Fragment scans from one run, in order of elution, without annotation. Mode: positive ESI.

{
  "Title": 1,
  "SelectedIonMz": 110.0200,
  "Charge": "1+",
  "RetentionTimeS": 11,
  "mzs": [53.039, 55.055, 56.965, 67.055, 69.934, 77.999, 81.034, 87.004, 88.005, 96.009],
  "intensities": [4, 4, 3, 4, 3, 6, 12, 100, 6, 3]
}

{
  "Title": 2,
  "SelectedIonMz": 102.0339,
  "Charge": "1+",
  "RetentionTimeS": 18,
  "mzs": [56.965, 60.958, 71.952, 74.060, 84.960, 97.008],
  "intensities": [18, 4, 16, 5, 100, 11]
}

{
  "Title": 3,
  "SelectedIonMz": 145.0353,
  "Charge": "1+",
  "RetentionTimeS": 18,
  "mzs": [59.941, 84.960, 97.008, 102.970, 120.981, 121.967, 122.019, 126.956, 133.965],
  "intensities": [2, 96, 6, 14, 4, 16, 100, 4, 4]
}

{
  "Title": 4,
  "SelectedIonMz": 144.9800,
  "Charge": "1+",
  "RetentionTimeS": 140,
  "mzs": [62.930, 103.956, 121.966, 144.982],
  "intensities": [18, 11, 100, 5]
}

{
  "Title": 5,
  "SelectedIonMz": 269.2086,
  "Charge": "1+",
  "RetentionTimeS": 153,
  "mzs": [69.070, 75.023, 90.977, 132.987, 269.208],
  "intensities": [13, 5, 8, 12, 100]
}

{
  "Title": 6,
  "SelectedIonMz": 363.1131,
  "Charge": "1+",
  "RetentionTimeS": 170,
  "mzs": [57.070, 75.184, 76.387, 91.210, 91.226, 102.288, 140.385, 149.024, 331.493, 363.113],
  "intensities": [100, 5, 6, 5, 5, 5, 6, 64, 7, 55]
}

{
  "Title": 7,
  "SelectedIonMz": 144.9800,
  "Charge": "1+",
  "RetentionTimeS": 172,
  "mzs": [62.930, 103.956, 121.966, 144.982],
  "intensities": [18, 11, 100, 6]
}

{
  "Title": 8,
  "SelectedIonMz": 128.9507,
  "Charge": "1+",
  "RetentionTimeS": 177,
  "mzs": [69.993, 70.066, 81.113, 87.020, 87.056, 88.076],
  "intensities": [4, 4, 3, 19, 5, 100]
}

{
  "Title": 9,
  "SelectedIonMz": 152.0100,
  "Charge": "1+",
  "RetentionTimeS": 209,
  "mzs": [78.999, 88.004, 89.002, 97.010, 98.007, 100.014, 111.020, 115.964, 133.975, 138.980],
  "intensities": [7, 100, 18, 44, 7, 15, 16, 18, 12, 8]
}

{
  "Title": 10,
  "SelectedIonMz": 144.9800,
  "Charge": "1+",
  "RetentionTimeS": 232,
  "mzs": [62.930, 103.956, 121.966, 144.982],
  "intensities": [19, 12, 100, 6]
}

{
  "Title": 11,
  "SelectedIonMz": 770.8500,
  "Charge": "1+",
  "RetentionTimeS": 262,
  "mzs": [71.022, 90.977, 158.964, 226.952, 274.937, 362.930, 507.354, 649.749, 679.764],
  "intensities": [3, 49, 48, 100, 4, 6, 4, 5, 5]
}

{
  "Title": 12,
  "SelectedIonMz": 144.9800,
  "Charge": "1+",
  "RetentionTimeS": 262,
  "mzs": [62.930, 103.956, 121.966, 144.982],
  "intensities": [19, 12, 100, 6]
}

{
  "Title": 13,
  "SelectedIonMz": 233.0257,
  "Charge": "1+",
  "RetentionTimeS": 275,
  "mzs": [56.911, 68.929, 87.977, 104.008, 105.004, 147.014],
  "intensities": [6, 6, 47, 100, 11, 17]
}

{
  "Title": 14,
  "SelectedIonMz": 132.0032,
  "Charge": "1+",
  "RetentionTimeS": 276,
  "mzs": [51.005, 62.929, 71.890, 88.004, 89.002, 90.977, 91.055, 97.010, 98.008],
  "intensities": [4, 7, 5, 88, 29, 100, 5, 38, 8]
}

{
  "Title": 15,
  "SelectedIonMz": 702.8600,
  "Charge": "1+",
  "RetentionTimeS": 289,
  "mzs": [90.977, 124.979, 158.964, 226.952, 294.939, 332.034, 362.928, 468.261, 506.685],
  "intensities": [59, 2, 58, 100, 3, 3, 14, 3, 3]
}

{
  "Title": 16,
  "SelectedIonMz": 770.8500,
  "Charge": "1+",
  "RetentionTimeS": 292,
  "mzs": [90.977, 158.964, 226.952, 294.940, 359.749, 362.925, 487.951, 508.778, 700.190, 729.199],
  "intensities": [52, 54, 100, 7, 5, 8, 5, 5, 6, 5]
}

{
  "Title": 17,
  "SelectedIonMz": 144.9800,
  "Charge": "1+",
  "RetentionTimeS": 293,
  "mzs": [62.930, 103.956, 121.966, 144.982],
  "intensities": [19, 11, 100, 6]
}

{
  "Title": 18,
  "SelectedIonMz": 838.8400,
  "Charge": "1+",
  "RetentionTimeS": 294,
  "mzs": [66.917, 90.977, 158.964, 226.952, 308.809, 362.929, 422.705, 430.918, 679.224, 782.294],
  "intensities": [5, 63, 67, 100, 6, 13, 7, 8, 7, 7]
}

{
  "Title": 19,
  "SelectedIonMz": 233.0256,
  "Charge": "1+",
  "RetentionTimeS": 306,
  "mzs": [67.009, 87.977, 104.008, 147.014, 174.128],
  "intensities": [5, 51, 100, 27, 7]
}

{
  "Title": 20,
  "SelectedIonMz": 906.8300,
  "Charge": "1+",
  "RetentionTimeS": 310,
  "mzs": [90.977, 146.043, 158.964, 226.952, 246.010, 349.748, 424.995, 838.901],
  "intensities": [33, 6, 42, 100, 6, 7, 7, 7]
}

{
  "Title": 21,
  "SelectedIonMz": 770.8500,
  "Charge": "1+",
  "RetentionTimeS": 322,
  "mzs": [90.977, 158.964, 226.952, 256.713, 294.940, 362.927, 478.957, 533.448, 593.395, 604.967],
  "intensities": [48, 63, 100, 4, 4, 13, 4, 4, 5, 4]
}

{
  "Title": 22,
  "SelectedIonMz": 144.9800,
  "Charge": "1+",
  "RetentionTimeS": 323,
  "mzs": [62.930, 103.956, 121.966, 144.982],
  "intensities": [18, 11, 100, 6]
}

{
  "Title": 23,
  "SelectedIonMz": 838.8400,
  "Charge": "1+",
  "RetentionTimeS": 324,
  "mzs": [90.977, 158.964, 226.952, 294.940, 305.870, 362.928, 430.918, 476.788, 630.858, 741.640],
  "intensities": [44, 53, 100, 6, 4, 18, 4, 4, 5, 4]
}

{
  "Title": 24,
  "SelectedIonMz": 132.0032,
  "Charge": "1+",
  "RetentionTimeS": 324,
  "mzs": [62.930, 88.004, 89.002, 90.977, 91.054, 97.010, 98.007, 111.020, 115.964, 121.966],
  "intensities": [9, 83, 28, 100, 22, 40, 11, 5, 12, 9]
}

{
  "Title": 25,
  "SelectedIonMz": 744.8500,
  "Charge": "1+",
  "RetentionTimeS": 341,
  "mzs": [53.004, 64.978, 200.953, 336.927, 355.723, 399.223, 451.882, 653.045],
  "intensities": [6, 82, 100, 19, 12, 9, 10, 10]
}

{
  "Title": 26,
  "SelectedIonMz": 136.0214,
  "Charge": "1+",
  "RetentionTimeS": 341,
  "mzs": [50.027, 93.070, 94.065, 136.022],
  "intensities": [3, 3, 14, 100]
}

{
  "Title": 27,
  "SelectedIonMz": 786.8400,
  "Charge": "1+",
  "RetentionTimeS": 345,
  "mzs": [64.978, 174.953, 200.953, 242.940, 310.928, 378.915, 386.314, 496.467, 643.261, 765.950],
  "intensities": [41, 100, 45, 17, 26, 16, 5, 4, 5, 5]
}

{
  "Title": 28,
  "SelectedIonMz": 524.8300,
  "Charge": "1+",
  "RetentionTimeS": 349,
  "mzs": [64.978, 91.123, 133.130, 184.889, 193.857, 252.877, 269.186, 319.844, 320.864, 483.374],
  "intensities": [4, 2, 2, 100, 3, 69, 3, 3, 40, 3]
}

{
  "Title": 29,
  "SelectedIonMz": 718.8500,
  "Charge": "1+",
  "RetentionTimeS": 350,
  "mzs": [64.978, 137.029, 174.953, 200.952, 226.953, 242.941, 310.929, 378.913, 417.184, 711.619],
  "intensities": [54, 5, 100, 34, 6, 20, 30, 11, 6, 6]
}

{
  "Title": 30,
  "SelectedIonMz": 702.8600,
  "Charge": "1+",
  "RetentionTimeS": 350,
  "mzs": [90.977, 158.964, 226.952, 294.938, 362.927],
  "intensities": [56, 58, 100, 6, 12]
}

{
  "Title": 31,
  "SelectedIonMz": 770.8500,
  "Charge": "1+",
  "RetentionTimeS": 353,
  "mzs": [83.873, 90.977, 158.964, 162.204, 226.952, 362.927, 542.011, 558.299, 567.891, 753.192],
  "intensities": [4, 65, 64, 3, 100, 7, 4, 3, 4, 4]
}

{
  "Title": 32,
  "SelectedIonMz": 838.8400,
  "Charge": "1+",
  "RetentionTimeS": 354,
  "mzs": [58.058, 90.977, 158.965, 171.088, 226.952, 410.318, 619.450, 741.304],
  "intensities": [6, 37, 49, 7, 100, 8, 7, 8]
}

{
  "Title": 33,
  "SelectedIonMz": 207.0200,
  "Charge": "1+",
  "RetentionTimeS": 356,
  "mzs": [115.964, 116.973, 133.975, 156.991, 165.991, 184.002],
  "intensities": [100, 4, 31, 4, 7, 11]
}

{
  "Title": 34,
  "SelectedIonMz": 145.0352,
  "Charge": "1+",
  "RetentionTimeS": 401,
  "mzs": [62.930, 84.960, 85.963, 97.008, 102.970, 103.956, 104.009, 120.981, 121.966, 122.019],
  "intensities": [8, 84, 3, 6, 13, 5, 4, 3, 49, 100]
}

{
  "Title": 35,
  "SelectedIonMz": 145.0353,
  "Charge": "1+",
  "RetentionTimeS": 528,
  "mzs": [84.960, 102.970, 120.982, 121.966, 122.019],
  "intensities": [100, 19, 5, 14, 57]
}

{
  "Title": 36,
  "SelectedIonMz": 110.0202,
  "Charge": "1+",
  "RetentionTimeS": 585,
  "mzs": [72.938, 77.999, 87.004, 96.009],
  "intensities": [2, 11, 100, 7]
}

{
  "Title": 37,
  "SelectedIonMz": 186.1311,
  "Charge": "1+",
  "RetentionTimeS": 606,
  "mzs": [61.011, 79.021, 84.960, 88.022, 93.037, 95.016, 107.052, 111.045, 118.932, 163.116],
  "intensities": [47, 41, 74, 87, 78, 22, 23, 30, 20, 100]
}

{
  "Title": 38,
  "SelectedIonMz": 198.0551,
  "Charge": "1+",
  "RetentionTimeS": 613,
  "mzs": [72.938, 74.938, 91.054, 113.964, 114.967, 115.964, 131.974, 132.976, 133.976, 198.055],
  "intensities": [12, 9, 86, 35, 13, 66, 16, 5, 20, 100]
}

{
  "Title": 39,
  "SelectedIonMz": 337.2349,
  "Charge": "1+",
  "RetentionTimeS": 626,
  "mzs": [64.978, 164.949, 187.889, 337.235],
  "intensities": [49, 7, 6, 100]
}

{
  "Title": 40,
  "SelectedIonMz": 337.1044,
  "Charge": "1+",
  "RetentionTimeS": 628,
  "mzs": [64.978, 90.977, 93.891, 126.164, 180.974, 200.953, 337.108],
  "intensities": [50, 5, 6, 5, 5, 7, 100]
}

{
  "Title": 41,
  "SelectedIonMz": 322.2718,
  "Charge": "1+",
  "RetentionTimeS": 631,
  "mzs": [64.978, 80.095, 91.054, 92.891, 181.101, 198.128, 322.272],
  "intensities": [8, 4, 100, 4, 7, 43, 70]
}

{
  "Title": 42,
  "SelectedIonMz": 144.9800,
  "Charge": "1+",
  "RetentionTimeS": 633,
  "mzs": [62.930, 103.956, 121.966, 144.982],
  "intensities": [19, 12, 100, 5]
}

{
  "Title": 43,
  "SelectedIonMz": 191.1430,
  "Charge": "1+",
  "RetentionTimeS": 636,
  "mzs": [53.975, 57.070, 67.952, 90.041, 149.023, 150.027, 175.112, 185.162, 191.143],
  "intensities": [2, 6, 3, 2, 35, 41, 5, 3, 100]
}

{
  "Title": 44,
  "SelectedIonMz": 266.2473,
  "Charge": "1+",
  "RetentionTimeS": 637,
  "mzs": [81.070, 126.091, 184.889, 188.107, 266.248],
  "intensities": [8, 11, 61, 6, 100]
}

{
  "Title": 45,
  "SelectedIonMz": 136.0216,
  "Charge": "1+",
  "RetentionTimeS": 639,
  "mzs": [70.942, 94.065, 107.086, 115.062, 121.088, 136.022],
  "intensities": [4, 4, 5, 2, 4, 100]
}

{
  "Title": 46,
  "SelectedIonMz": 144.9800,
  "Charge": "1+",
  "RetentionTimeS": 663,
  "mzs": [62.930, 103.956, 121.966, 144.982],
  "intensities": [18, 11, 100, 6]
}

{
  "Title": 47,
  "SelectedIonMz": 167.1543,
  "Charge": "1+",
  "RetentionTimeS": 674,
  "mzs": [57.935, 84.946, 102.956, 116.972, 117.959, 125.972, 126.066, 150.066, 156.990, 167.155],
  "intensities": [5, 74, 95, 57, 5, 100, 23, 6, 5, 81]
}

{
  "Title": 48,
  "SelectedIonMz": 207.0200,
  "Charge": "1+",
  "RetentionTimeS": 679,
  "mzs": [115.964, 116.972, 133.975, 156.991, 165.991, 184.002],
  "intensities": [100, 4, 34, 5, 7, 13]
}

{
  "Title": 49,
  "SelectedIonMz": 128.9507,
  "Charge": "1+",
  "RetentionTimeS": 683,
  "mzs": [78.934, 84.040, 87.019, 88.076, 109.048],
  "intensities": [5, 5, 13, 100, 5]
}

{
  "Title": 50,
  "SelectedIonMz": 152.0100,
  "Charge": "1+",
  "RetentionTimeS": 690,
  "mzs": [88.004, 89.002, 97.010, 98.008, 100.014, 111.020, 112.018, 115.964, 133.975, 138.980],
  "intensities": [100, 15, 59, 6, 11, 18, 7, 21, 11, 9]
}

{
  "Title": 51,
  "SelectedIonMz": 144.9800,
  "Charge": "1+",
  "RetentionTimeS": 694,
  "mzs": [62.930, 103.956, 121.966, 144.982],
  "intensities": [18, 11, 100, 5]
}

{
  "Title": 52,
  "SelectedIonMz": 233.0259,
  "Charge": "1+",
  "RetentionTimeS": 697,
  "mzs": [66.883, 87.977, 104.008, 105.003, 131.069, 147.014],
  "intensities": [5, 44, 100, 13, 6, 13]
}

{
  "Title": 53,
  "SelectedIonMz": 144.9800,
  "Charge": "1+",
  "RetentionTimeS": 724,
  "mzs": [62.930, 103.956, 121.966, 144.982],
  "intensities": [19, 11, 100, 7]
}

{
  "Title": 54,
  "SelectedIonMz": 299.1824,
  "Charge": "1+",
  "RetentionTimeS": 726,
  "mzs": [64.032, 140.876, 162.998, 178.058, 179.905, 235.262, 299.183],
  "intensities": [6, 7, 15, 10, 8, 7, 100]
}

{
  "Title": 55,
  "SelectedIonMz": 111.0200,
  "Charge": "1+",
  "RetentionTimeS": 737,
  "mzs": [69.045, 70.066, 77.898, 91.103],
  "intensities": [100, 41, 17, 18]
}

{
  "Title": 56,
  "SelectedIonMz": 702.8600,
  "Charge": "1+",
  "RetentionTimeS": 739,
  "mzs": [71.062, 90.977, 108.066, 158.964, 226.952, 259.134, 362.928, 505.202, 694.663],
  "intensities": [3, 54, 3, 59, 100, 3, 13, 3, 4]
}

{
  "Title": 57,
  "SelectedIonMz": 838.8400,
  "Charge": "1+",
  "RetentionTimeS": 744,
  "mzs": [51.954, 71.893, 90.977, 101.086, 111.085, 113.040, 158.964, 226.952, 362.927, 824.476],
  "intensities": [5, 5, 41, 6, 5, 5, 50, 100, 9, 8]
}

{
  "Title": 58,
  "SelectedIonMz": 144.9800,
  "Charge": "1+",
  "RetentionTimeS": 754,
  "mzs": [62.930, 103.956, 121.966, 144.982],
  "intensities": [19, 12, 100, 6]
}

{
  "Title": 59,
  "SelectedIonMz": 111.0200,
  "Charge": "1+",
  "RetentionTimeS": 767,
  "mzs": [64.059, 69.045, 70.066],
  "intensities": [14, 100, 80]
}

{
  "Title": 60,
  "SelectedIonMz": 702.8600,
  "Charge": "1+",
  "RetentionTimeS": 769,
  "mzs": [61.074, 90.977, 101.864, 158.964, 226.952, 272.006, 362.925, 365.963, 435.388, 697.591],
  "intensities": [2, 54, 2, 60, 100, 3, 6, 3, 2, 3]
}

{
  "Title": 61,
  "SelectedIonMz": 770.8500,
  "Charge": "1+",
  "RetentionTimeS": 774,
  "mzs": [73.083, 90.977, 154.089, 158.965, 200.952, 226.952, 362.927, 387.986, 432.087],
  "intensities": [4, 55, 5, 46, 4, 100, 17, 5, 5]
}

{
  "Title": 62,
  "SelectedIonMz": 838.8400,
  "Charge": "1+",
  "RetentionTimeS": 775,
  "mzs": [66.077, 67.049, 90.977, 158.964, 175.887, 186.170, 226.952, 362.926],
  "intensities": [5, 4, 50, 76, 6, 7, 100, 7]
}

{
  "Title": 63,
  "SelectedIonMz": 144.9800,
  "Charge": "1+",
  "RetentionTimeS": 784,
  "mzs": [62.930, 103.956, 121.966, 144.982],
  "intensities": [17, 11, 100, 6]
}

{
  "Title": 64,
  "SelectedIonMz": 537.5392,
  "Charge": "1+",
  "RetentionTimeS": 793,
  "mzs": [55.117, 69.608, 140.274, 234.416, 281.295, 282.278, 299.307],
  "intensities": [5, 5, 6, 6, 27, 100, 31]
}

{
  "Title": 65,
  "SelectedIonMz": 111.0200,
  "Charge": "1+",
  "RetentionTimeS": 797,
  "mzs": [69.045, 70.066],
  "intensities": [100, 66]
}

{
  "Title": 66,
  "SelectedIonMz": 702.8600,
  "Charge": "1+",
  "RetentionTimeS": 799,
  "mzs": [90.977, 111.848, 158.964, 183.867, 221.837, 226.952, 227.952, 362.927, 384.290, 403.816],
  "intensities": [55, 2, 71, 3, 3, 100, 2, 13, 3, 2]
}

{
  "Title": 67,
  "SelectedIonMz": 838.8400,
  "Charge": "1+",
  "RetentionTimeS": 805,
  "mzs": [69.002, 82.053, 87.030, 90.977, 158.964, 226.952, 362.926, 739.864],
  "intensities": [4, 3, 4, 44, 56, 100, 7, 5]
}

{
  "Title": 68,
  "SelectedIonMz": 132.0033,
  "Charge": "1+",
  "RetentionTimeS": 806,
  "mzs": [61.961, 62.930, 88.004, 89.002, 90.977, 91.054, 92.957, 97.010, 115.964, 119.018],
  "intensities": [5, 8, 57, 30, 100, 8, 4, 33, 5, 4]
}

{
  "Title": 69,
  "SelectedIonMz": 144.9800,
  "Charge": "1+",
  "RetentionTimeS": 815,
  "mzs": [62.930, 103.956, 121.966, 144.982],
  "intensities": [17, 11, 100, 6]
}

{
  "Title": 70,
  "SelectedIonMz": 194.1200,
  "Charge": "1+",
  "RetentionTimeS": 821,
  "mzs": [58.066, 117.123, 135.044, 151.811, 194.117],
  "intensities": [11, 6, 75, 6, 100]
}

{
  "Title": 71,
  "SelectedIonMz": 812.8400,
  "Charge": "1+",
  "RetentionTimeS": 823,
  "mzs": [64.978, 200.953, 320.986, 336.930, 343.020, 377.083, 470.951, 625.578, 798.888, 807.247],
  "intensities": [51, 100, 6, 14, 7, 7, 7, 7, 8, 9]
}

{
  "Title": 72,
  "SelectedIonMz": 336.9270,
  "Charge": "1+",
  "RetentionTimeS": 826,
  "mzs": [64.978, 90.977, 158.965, 200.953],
  "intensities": [100, 15, 7, 15]
}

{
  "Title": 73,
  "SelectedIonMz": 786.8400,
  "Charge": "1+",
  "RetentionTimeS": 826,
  "mzs": [64.978, 90.977, 174.953, 200.952, 242.941, 310.929, 378.916, 469.055, 559.868, 716.533],
  "intensities": [34, 4, 100, 40, 17, 28, 19, 4, 4, 4]
}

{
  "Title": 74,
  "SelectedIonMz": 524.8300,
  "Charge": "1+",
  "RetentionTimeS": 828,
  "mzs": [64.978, 184.889, 185.889, 252.850, 252.877, 253.876, 320.864],
  "intensities": [3, 100, 6, 3, 76, 3, 41]
}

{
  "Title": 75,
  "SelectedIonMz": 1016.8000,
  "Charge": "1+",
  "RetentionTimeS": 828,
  "mzs": [64.978, 90.977, 158.964, 200.952, 226.952, 336.926, 489.800, 580.833, 637.654, 747.260],
  "intensities": [34, 21, 11, 100, 9, 27, 6, 6, 7, 7]
}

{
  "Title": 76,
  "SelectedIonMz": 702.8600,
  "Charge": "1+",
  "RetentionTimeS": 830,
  "mzs": [90.977, 158.964, 226.952, 294.939, 362.927],
  "intensities": [46, 60, 100, 6, 11]
}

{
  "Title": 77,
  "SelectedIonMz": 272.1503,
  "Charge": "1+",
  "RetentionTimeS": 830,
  "mzs": [124.087, 148.087, 149.072, 189.114, 213.114, 230.141, 231.124, 254.140, 255.124, 272.148],
  "intensities": [39, 48, 8, 25, 25, 35, 21, 16, 7, 100]
}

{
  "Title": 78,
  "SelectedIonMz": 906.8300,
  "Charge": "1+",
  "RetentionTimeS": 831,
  "mzs": [87.094, 90.977, 158.964, 226.952, 278.940, 362.927, 430.915, 509.159, 521.585, 874.165],
  "intensities": [3, 34, 42, 100, 3, 18, 6, 3, 3, 3]
}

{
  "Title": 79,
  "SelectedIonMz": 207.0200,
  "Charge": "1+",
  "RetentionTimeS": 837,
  "mzs": [115.964, 116.973, 133.975, 156.991, 165.991, 184.002],
  "intensities": [100, 5, 30, 5, 7, 10]
}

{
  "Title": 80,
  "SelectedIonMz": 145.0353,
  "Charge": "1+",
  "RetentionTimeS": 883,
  "mzs": [62.930, 84.960, 85.963, 97.008, 102.970, 103.956, 104.009, 120.981, 121.966, 122.019],
  "intensities": [6, 68, 3, 6, 12, 4, 3, 3, 30, 100]
}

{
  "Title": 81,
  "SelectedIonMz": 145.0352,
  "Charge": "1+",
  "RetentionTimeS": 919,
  "mzs": [56.965, 62.929, 84.960, 97.008, 100.112, 102.970, 120.981, 121.966, 122.019],
  "intensities": [2, 3, 100, 6, 4, 16, 4, 14, 75]
}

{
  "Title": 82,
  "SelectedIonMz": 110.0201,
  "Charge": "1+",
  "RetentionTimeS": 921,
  "mzs": [53.039, 55.055, 72.937, 77.999, 81.034, 87.004, 88.005, 90.948, 96.009, 97.009],
  "intensities": [2, 3, 2, 14, 9, 100, 2, 3, 11, 3]
}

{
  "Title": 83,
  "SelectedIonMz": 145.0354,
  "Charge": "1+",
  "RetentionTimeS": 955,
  "mzs": [84.960, 97.008, 102.970, 120.981, 121.966, 122.020],
  "intensities": [100, 5, 16, 5, 11, 54]
}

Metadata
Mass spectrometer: Q Exactive
Run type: blank
Dataset: ONR Primary - Rat - fecal
